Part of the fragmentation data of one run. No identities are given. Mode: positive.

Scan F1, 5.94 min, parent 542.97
m/z,интенсивность
236.37,31
312.47,29
350.46,24
410.84,24
424.48,40
436.03,25
442.49,33
442.99,26
444.83,31
449.89,22
451.49,53
464.83,22
466.29,29
467.80,28
470.85,24
480.49,33
480.99,23
481.80,31
489.48,45
495.72,28
498.50,67
498.62,40
498.97,26
499.00,27
502.46,27
507.50,100
508.01,27
519.02,32

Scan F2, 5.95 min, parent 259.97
m/z,интенсивность
97.96,23
101.95,18
124.99,20
136.93,41
142.92,21
142.99,22
146.92,25
155.04,19
162.99,27
182.91,23
190.10,23
196.00,19
198.91,24
200.93,58
201.93,33
210.93,22
214.44,26
215.95,23
216.93,50
218.94,64
234.95,80
235.95,36
236.95,100
238.96,24
252.95,38
253.94,19
254.96,20
260.12,20

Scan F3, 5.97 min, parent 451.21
m/z,интенсивность
134.09,20
160.05,26
189.04,17
197.97,16
207.98,17
233.90,23
238.05,15
242.08,20
270.88,15
274.89,16
284.87,19
300.00,16
321.86,19
329.89,23
330.03,23
334.89,16
336.87,17
339.15,17
341.24,17
344.89,21
350.86,18
351.14,20
369.89,16
370.85,20
374.19,24
404.22,15
414.18,18
451.22,100

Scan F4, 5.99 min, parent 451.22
m/z,интенсивность
177.09,28
212.92,27
239.12,21
249.03,24
255.93,29
268.31,28
275.37,23
323.19,21
333.82,32
335.15,25
337.87,24
341.24,21
350.87,23
351.00,31
359.25,21
359.86,22
364.87,33
368.86,23
370.89,28
373.93,24
378.87,23
379.35,26
387.82,21
401.85,27
402.28,27
433.27,27
433.87,24
451.21,100

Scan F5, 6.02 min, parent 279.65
m/z,интенсивность
113.00,23
120.52,23
125.00,63
129.52,100
131.02,28
131.04,27
133.07,26
136.93,23
148.54,27
158.05,23
166.55,33
184.07,67
190.41,28
192.91,26
193.94,23
229.99,26
234.43,28
236.46,23
236.95,50
236.99,23
237.93,26
238.94,23
240.44,25
243.94,40
245.96,29
254.42,24
254.92,23
279.91,26

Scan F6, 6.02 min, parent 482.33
m/z,интенсивность
104.11,35
135.08,24
140.15,23
184.08,100
214.92,21
216.13,21
262.92,16
276.93,17
283.18,18
294.90,16
305.14,17
306.28,19
338.82,19
340.85,24
343.45,19
369.20,19
379.18,18
380.27,24
386.86,17
394.55,24
420.50,23
422.24,18
422.87,19
430.15,19
462.79,19
463.33,34
465.18,20
482.35,31

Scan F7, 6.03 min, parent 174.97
m/z,интенсивность
90.98,27
106.96,53
117.93,46
121.95,33
122.95,37
122.97,43
127.01,38
127.98,42
133.86,9
135.96,34
138.95,87
139.95,73
140.96,100
144.09,9
148.94,37
152.96,46
154.96,38
156.97,36
158.97,88
174.98,42

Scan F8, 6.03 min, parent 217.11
m/z,интенсивность
97.99,41
121.04,52
145.11,38
147.47,56
152.96,39
159.94,35
159.97,32
160.60,68
162.08,40
168.04,38
169.94,25
171.10,54
175.06,48
176.00,40
180.04,32
181.11,33
181.95,34
181.99,50
183.99,40
188.02,41
191.95,50
199.99,40
200.94,51
201.13,39
201.45,100
210.03,60
212.92,56
217.11,40

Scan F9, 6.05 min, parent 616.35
m/z,интенсивность
100.08,44
110.07,41
119.04,33
133.09,31
136.07,31
137.14,34
140.07,27
146.06,29
196.08,40
206.10,28
232.04,29
250.05,28
251.06,36
304.09,27
313.28,100
349.21,27
388.24,29
392.84,31
417.79,35
485.21,28
500.80,33
514.28,33
532.29,33
532.32,33
532.79,29
546.27,40
567.09,31
614.19,33

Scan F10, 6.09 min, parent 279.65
m/z,интенсивность
102.03,27
104.11,28
112.99,53
120.52,56
129.53,95
138.53,79
148.53,41
151.54,37
155.99,27
157.54,100
167.02,28
181.03,32
184.07,74
185.07,57
192.01,28
192.96,46
203.45,29
224.44,29
233.93,29
234.90,42
236.97,32
243.94,32
244.62,50
249.05,29
249.93,29
250.12,34
255.94,29
277.39,28

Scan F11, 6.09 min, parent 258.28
m/z,интенсивность
116.93,27
138.53,21
144.88,23
154.94,33
162.93,24
172.91,23
181.99,26
182.94,35
184.91,24
191.95,57
198.92,86
200.93,96
210.14,29
211.11,20
212.92,44
214.44,24
219.93,25
221.94,23
228.81,22
229.93,39
230.94,21
232.85,28
234.95,100
236.95,88
237.95,24
252.95,26
254.96,44
256.30,24

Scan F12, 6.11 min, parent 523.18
m/z,интенсивность
96.09,8
104.11,47
125.01,9
163.07,10
184.08,100
217.13,8
275.15,12
302.89,9
313.17,9
331.16,7
341.94,9
345.16,8
364.92,7
366.85,10
394.88,10
398.03,9
404.20,11
424.20,11
437.17,13
455.17,8
457.19,19
474.82,11
475.19,10
476.81,9
503.17,7
520.82,9
521.35,16
523.18,38

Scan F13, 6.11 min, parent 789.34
m/z,интенсивность
233.09,6
289.16,100
290.16,23
307.17,11
523.18,5

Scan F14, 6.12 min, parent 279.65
m/z,интенсивность
120.52,22
125.00,22
129.53,22
138.53,100
147.54,23
149.54,21
157.54,23
166.55,26
168.92,36
170.97,23
180.93,26
180.96,22
184.07,39
185.91,25
198.97,26
200.93,24
201.64,21
203.92,22
217.39,25
218.91,25
219.39,28
228.98,22
230.94,42
231.93,24
235.03,21
243.10,22
255.04,22
264.23,23

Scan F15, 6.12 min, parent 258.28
m/z,интенсивность
89.05,22
115.97,28
144.07,24
152.98,25
163.98,21
174.93,29
180.11,29
181.99,24
185.91,29
186.47,30
195.42,28
198.92,36
200.93,40
201.03,30
201.95,22
205.13,23
209.05,20
212.92,51
216.93,31
218.94,34
220.89,18
224.94,26
234.94,44
235.94,28
236.95,100
252.96,35
254.96,24
256.32,21

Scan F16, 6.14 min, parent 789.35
m/z,интенсивность
79.34,18
135.01,13
136.00,8
177.03,9
233.10,13
289.16,100
289.38,10
290.16,51
291.16,9
307.17,23
308.16,19
309.13,9
412.23,12
523.18,12
556.46,10
562.25,12
598.24,13
610.71,12
625.23,18
665.42,10
666.27,12
695.72,10
710.04,9
711.70,10
713.20,14
722.02,8
732.70,12
745.25,11

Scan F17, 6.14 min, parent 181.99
m/z,интенсивность
88.96,48
93.50,27
96.93,26
97.96,49
98.93,34
101.95,59
106.96,37
115.05,33
115.95,22
115.97,37
116.93,100
116.97,26
119.97,43
121.93,39
122.95,59
133.98,45
134.94,54
136.94,26
138.96,41
140.96,44
154.96,41
155.98,38
157.99,23
158.97,30
163.96,28
165.07,27
176.90,21
176.98,45

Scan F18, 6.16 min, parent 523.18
m/z,интенсивность
146.99,58
178.11,42
184.08,100
218.11,54
303.22,43
334.88,37
347.88,43
351.13,48
353.02,44
358.41,35
367.13,36
368.49,47
377.01,58
388.85,35
390.86,55
392.87,35
395.84,38
403.16,45
407.86,36
412.80,39
414.85,56
423.57,38
425.17,35
439.77,41
472.83,41
479.26,47
495.78,45
523.18,49

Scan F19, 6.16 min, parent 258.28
m/z,интенсивность
106.96,25
115.97,28
124.94,22
130.93,21
134.94,28
139.01,23
145.96,21
147.08,22
158.92,20
164.93,30
178.99,25
180.94,19
181.92,20
189.94,22
191.95,27
194.91,25
198.92,53
204.43,23
212.93,32
218.93,73
228.96,24
230.94,55
234.94,18
235.93,18
236.95,100
237.94,30
252.95,24
254.96,20

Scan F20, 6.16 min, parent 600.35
m/z,интенсивность
107.97,29
122.06,27
134.06,30
140.07,25
143.16,30
153.07,39
170.08,50
188.09,24
206.11,43
207.12,30
220.04,46
254.14,26
276.07,31
362.87,27
395.27,23
400.34,30
411.15,31
437.55,32
438.31,28
450.83,31
480.49,30
488.79,27
497.16,22
516.31,100
525.28,25
549.32,23
567.07,33
567.20,25

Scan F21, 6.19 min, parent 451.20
m/z,интенсивность
118.92,28
123.12,25
138.00,26
140.92,26
155.01,38
183.00,25
272.19,26
276.48,29
285.15,34
286.93,24
299.17,28
313.28,100
318.86,25
348.81,31
351.15,36
355.85,42
357.15,25
364.85,25
370.13,29
370.88,34
371.86,24
379.85,38
387.16,39
388.18,34
405.16,85
413.56,25
423.18,34
451.30,25

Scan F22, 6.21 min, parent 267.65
m/z,интенсивность
98.98,34
118.92,41
120.52,37
129.53,76
136.93,45
138.54,55
139.03,45
140.53,36
174.95,43
184.08,100
188.11,41
192.96,41
204.41,36
206.95,35
208.01,49
209.38,47
212.15,49
212.19,35
212.46,40
212.98,41
220.97,45
226.95,51
228.98,34
231.93,36
234.43,39
240.10,68
248.88,43
254.01,49

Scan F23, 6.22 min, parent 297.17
m/z,интенсивность
134.95,39
136.05,53
140.91,37
149.09,45
184.07,37
203.11,42
204.93,39
214.92,73
219.90,46
222.09,45
224.91,44
228.98,37
231.44,38
232.93,42
233.44,39
240.18,41
244.41,54
245.06,49
250.94,40
251.94,52
252.93,54
258.28,100
263.41,44
263.91,44
270.94,58
280.93,44
285.95,48
296.91,65

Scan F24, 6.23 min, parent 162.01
m/z,интенсивность
88.95,35
101.95,37
107.05,50
110.06,44
115.97,59
120.08,43
121.02,47
124.97,37
132.78,5
134.49,35
135.10,100
139.00,24
140.98,44
143.54,21
146.09,51
146.97,26
148.11,49
149.00,29
149.12,88
156.06,37
156.98,44
159.97,33

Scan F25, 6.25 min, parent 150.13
m/z,интенсивность
108.08,6
120.08,27
121.09,7
134.10,62
135.11,100
136.11,19
150.13,22

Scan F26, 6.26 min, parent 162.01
m/z,интенсивность
88.96,51
97.96,65
99.99,34
101.95,44
104.05,38
115.97,89
116.94,100
120.07,62
120.94,40
121.09,43
122.95,66
124.99,62
127.07,5
132.08,49
133.98,39
134.48,58
135.11,53
136.80,15
136.94,21
138.96,30
142.99,44
145.08,36
146.09,55
148.11,56
149.13,54
156.97,50

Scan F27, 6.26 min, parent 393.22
m/z,интенсивность
105.04,6
116.05,6
144.06,6
172.04,100
173.04,15
190.01,6
190.05,48
191.06,8
229.11,7
261.91,7
294.90,6
307.98,6
308.91,13
311.92,6
313.92,7
314.84,6
318.88,6
319.05,7
319.15,35
322.89,8
323.40,6
331.90,6
337.15,8
338.15,6
353.88,7
354.91,7
375.22,7
377.91,7

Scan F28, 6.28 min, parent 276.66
m/z,интенсивность
111.51,29
112.99,50
129.52,50
131.53,29
138.53,76
148.53,100
152.95,68
157.54,50
159.06,33
162.95,50
164.92,26
166.55,46
184.08,79
186.91,30
187.40,27
188.07,31
192.61,30
216.99,26
220.45,32
225.09,44
225.59,49
231.43,30
234.60,28
243.11,36
243.60,29
252.11,28
258.04,27
258.65,28

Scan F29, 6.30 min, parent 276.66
m/z,интенсивность
104.11,23
112.99,42
120.52,37
129.52,51
138.53,100
145.02,23
148.53,35
149.55,67
157.54,69
158.05,27
162.95,37
166.06,23
166.55,77
184.08,71
186.92,23
194.94,34
198.94,40
204.09,26
216.09,26
216.97,26
225.09,32
226.02,40
230.91,22
234.95,37
238.62,23
240.94,27
260.00,23
276.66,23

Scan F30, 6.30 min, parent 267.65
m/z,интенсивность
104.11,46
105.11,15
111.51,27
112.99,24
120.52,28
129.53,65
131.03,15
131.52,14
138.53,100
139.04,15
139.52,15
147.53,15
148.53,26
154.94,19
157.54,58
158.54,15
162.94,17
163.02,32
166.54,61
167.05,15
177.06,17
180.96,18
184.08,90
192.96,33
198.97,16
210.97,36
221.92,18
240.44,20

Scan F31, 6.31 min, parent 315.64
m/z,интенсивность
111.51,19
112.99,27
120.94,22
129.52,17
134.94,26
138.53,24
142.05,17
148.53,64
149.03,18
157.54,100
157.57,23
158.04,23
164.57,16
165.52,18
166.55,71
167.04,16
184.07,50
186.08,17
190.51,19
192.96,17
210.96,16
240.10,29
258.04,17
267.65,50
275.90,19
276.65,29
284.90,17
297.06,20

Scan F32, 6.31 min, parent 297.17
m/z,интенсивность
104.11,28
112.01,30
112.99,38
118.00,26
120.52,29
129.53,25
137.04,25
138.53,32
148.53,95
151.03,32
151.54,27
156.52,34
157.54,83
158.93,29
159.54,28
166.54,100
184.08,70
199.10,26
214.92,54
224.91,28
240.03,31
262.91,27
263.42,29
267.65,51
269.90,33
273.98,27
295.20,28
296.91,41

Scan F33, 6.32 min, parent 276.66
m/z,интенсивность
129.53,31
134.94,28
138.53,31
139.03,27
147.54,36
148.53,34
150.97,26
152.95,31
157.54,60
166.54,54
167.04,34
178.93,31
184.08,100
185.58,27
194.90,33
195.92,31
195.97,33
196.41,26
198.96,41
210.58,29
210.98,27
214.92,30
214.95,27
216.95,29
222.93,30
259.96,27
260.97,29
267.65,38

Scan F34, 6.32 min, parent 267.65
m/z,интенсивность
111.51,33
112.99,100
121.02,30
124.08,28
125.00,65
129.53,40
138.53,38
148.04,35
148.54,30
149.54,34
151.54,29
152.95,50
157.54,66
161.53,34
162.95,36
162.97,32
163.02,31
167.04,30
184.08,60
195.04,29
207.94,33
210.97,29
212.98,36
226.93,40
227.89,30
230.93,30
239.93,39
255.14,31

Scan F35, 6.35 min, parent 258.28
m/z,интенсивность
97.07,16
102.93,16
118.92,46
132.10,13
136.93,100
140.92,13
154.94,22
175.95,15
176.94,13
176.96,15
182.94,18
190.96,13
192.96,20
198.00,12
198.92,28
200.93,18
200.95,15
201.96,14
204.93,13
209.16,16
211.93,14
213.41,14
213.93,15
218.94,13
225.96,16
234.95,19
236.95,56
254.97,16

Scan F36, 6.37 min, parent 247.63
m/z,интенсивность
131.01,47
132.01,50
134.95,42
136.93,100
140.97,56
140.99,41
144.93,43
149.06,30
166.94,31
170.46,46
170.96,47
173.93,41
183.94,42
186.95,42
193.99,36
199.42,58
200.94,98
203.94,41
204.14,55
204.93,47
205.46,36
209.96,55
214.91,45
219.05,33
230.93,34
231.43,63
239.94,59
245.96,42

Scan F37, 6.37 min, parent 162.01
m/z,интенсивность
97.99,42
104.05,30
106.96,100
115.97,43
120.10,13
122.95,43
124.97,50
130.96,33
131.06,43
132.03,14
133.98,49
134.09,53
135.11,43
138.95,34
142.99,41
146.10,84
158.97,43

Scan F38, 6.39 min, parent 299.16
m/z,интенсивность
117.09,29
120.52,34
121.03,34
129.52,37
138.53,33
140.92,29
154.95,36
158.93,100
161.98,29
166.95,37
170.93,34
176.90,39
176.94,33
184.07,29
184.96,43
194.91,57
204.92,47
213.41,31
214.92,38
215.44,42
221.93,30
225.10,30
230.93,30
233.88,33
241.91,29
248.95,32
261.42,37
266.95,37

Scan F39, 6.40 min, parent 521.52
m/z,интенсивность
105.11,33
171.18,46
184.08,100
266.27,36
276.15,37
321.47,35
339.30,60
353.40,42
398.13,33
407.36,45
408.82,35
414.84,34
418.47,34
432.48,59
433.27,37
436.85,40
442.26,37
455.36,42
459.27,42
459.52,40
477.25,34
478.37,42
486.78,46
498.50,43
500.03,47
507.49,36
519.44,34
519.49,39

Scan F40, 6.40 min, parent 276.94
m/z,интенсивность
107.09,54
118.92,54
131.00,41
134.94,40
136.93,48
147.08,45
152.95,100
162.94,52
170.93,64
179.00,47
194.93,53
198.94,43
199.35,43
199.92,46
202.93,48
206.94,40
210.96,47
212.96,42
215.95,52
220.92,48
222.93,58
228.92,66
230.93,45
231.44,58
237.96,41
245.42,45
259.97,61
269.92,57

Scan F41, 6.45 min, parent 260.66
m/z,интенсивность
99.11,14
104.11,100
111.51,12
120.52,11
124.97,14
129.52,24
136.93,13
138.53,26
150.54,11
151.54,12
152.96,13
162.95,21
183.94,12
185.08,13
185.92,12
192.96,25
194.00,13
194.91,23
200.06,13
200.93,24
210.97,13
212.94,12
218.94,11
230.91,12
236.95,38
237.93,13
237.95,12
252.96,14

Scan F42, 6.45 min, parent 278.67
m/z,интенсивность
104.11,20
111.51,20
112.99,46
120.52,19
129.52,51
131.00,22
134.94,17
138.53,100
139.54,18
147.55,23
148.54,27
157.54,45
162.95,19
166.54,45
182.99,21
184.08,74
188.97,17
208.93,19
210.97,27
212.02,18
212.95,34
213.56,18
233.94,18
235.95,18
244.51,19
253.91,19
258.05,18
276.91,18

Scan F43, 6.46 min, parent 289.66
m/z,интенсивность
111.52,35
112.99,32
120.52,32
129.53,37
138.53,100
140.53,34
148.54,29
157.54,57
158.54,38
171.03,34
184.08,58
188.91,29
191.96,33
196.98,28
199.07,30
199.94,40
213.93,29
214.92,29
215.42,31
215.94,31
239.93,32
244.90,33
245.44,29
251.92,32
260.66,39
267.95,31
272.15,32
276.61,31

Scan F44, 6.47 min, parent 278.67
m/z,интенсивность
112.99,34
129.52,36
131.00,53
134.94,58
138.53,39
148.54,35
157.54,100
162.95,56
166.54,45
166.93,34
179.97,31
180.96,39
184.07,34
187.40,33
190.97,31
198.96,58
213.88,40
214.92,35
226.02,34
234.91,33
238.95,32
241.44,33
241.95,58
255.00,63
259.65,54
260.77,34
270.91,30
278.67,33

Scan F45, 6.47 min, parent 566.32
m/z,интенсивность
104.11,100
158.96,28
264.06,20
284.06,23
302.08,21
306.89,22
324.93,25
354.82,25
396.37,21
398.84,27
403.81,20
406.91,20
437.89,30
438.83,21
442.85,21
443.25,23
450.33,22
451.99,23
455.23,23
459.23,20
472.17,20
485.31,20
501.55,24
503.79,22
509.20,27
512.33,26
527.79,24
528.31,21

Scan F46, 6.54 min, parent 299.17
m/z,интенсивность
104.13,39
112.99,29
120.52,29
125.00,42
129.53,27
138.04,29
158.93,100
172.95,26
172.97,35
184.89,26
194.91,47
198.49,26
200.93,31
207.38,38
212.92,33
213.92,30
214.92,35
216.92,31
219.90,40
222.92,43
230.93,44
234.14,30
235.93,29
252.02,39
260.91,35
267.92,29
276.92,38
280.91,27

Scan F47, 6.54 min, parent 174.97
m/z,интенсивность
112.98,28
116.28,38
116.93,40
117.07,42
117.77,17
120.94,50
121.03,30
123.01,52
133.98,45
134.68,8
138.96,76
140.92,36
140.96,34
152.96,42
156.97,100
158.98,31
170.96,43
174.98,73

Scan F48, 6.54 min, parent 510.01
m/z,интенсивность
104.11,49
147.10,51
167.98,43
184.07,53
185.09,38
243.01,44
304.90,38
310.86,38
327.30,59
370.88,38
371.16,38
372.18,35
391.18,51
410.82,42
412.86,49
416.80,40
420.10,37
420.82,43
422.81,52
448.84,35
453.06,52
458.47,61
466.25,53
469.33,38
470.81,53
508.38,88
510.26,35
510.36,100

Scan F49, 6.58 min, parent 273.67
m/z,интенсивность
83.36,38
99.99,31
102.01,36
111.51,31
112.99,34
120.52,41
129.53,38
134.94,52
136.93,50
138.53,100
142.53,33
148.53,35
149.13,31
154.94,34
180.95,33
184.07,54
187.12,32
198.91,42
198.97,30
213.96,36
222.44,33
226.01,31
229.95,34
234.95,30
240.03,31
240.94,32
260.95,32
273.67,40

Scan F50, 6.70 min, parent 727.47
m/z,интенсивность
157.59,25
184.07,24
268.06,19
315.08,24
342.30,25
388.21,24
414.17,23
456.85,18
491.27,18
497.16,34
510.31,24
528.03,17
548.87,21
555.77,21
560.32,17
568.81,19
570.75,20
592.75,18
594.99,18
606.24,20
614.75,19
616.78,17
620.73,33
624.80,25
644.03,20
664.69,20
671.35,19
727.47,100

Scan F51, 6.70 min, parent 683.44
m/z,интенсивность
184.07,13
188.10,17
260.18,10
301.14,12
309.15,9
341.30,10
364.87,10
371.17,14
410.21,10
412.85,11
450.25,13
458.85,9
498.82,16
506.78,8
510.77,11
522.74,8
526.81,13
569.70,15
585.08,8
591.72,11
593.27,11
598.75,10
604.31,10
620.79,8
635.06,10
639.31,9
683.44,100
683.59,9

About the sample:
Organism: Homo sapiens
Acquired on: maXis
Preparation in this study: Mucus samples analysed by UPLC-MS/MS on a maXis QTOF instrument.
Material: sinus mucus
Project: CF sinusitis samples
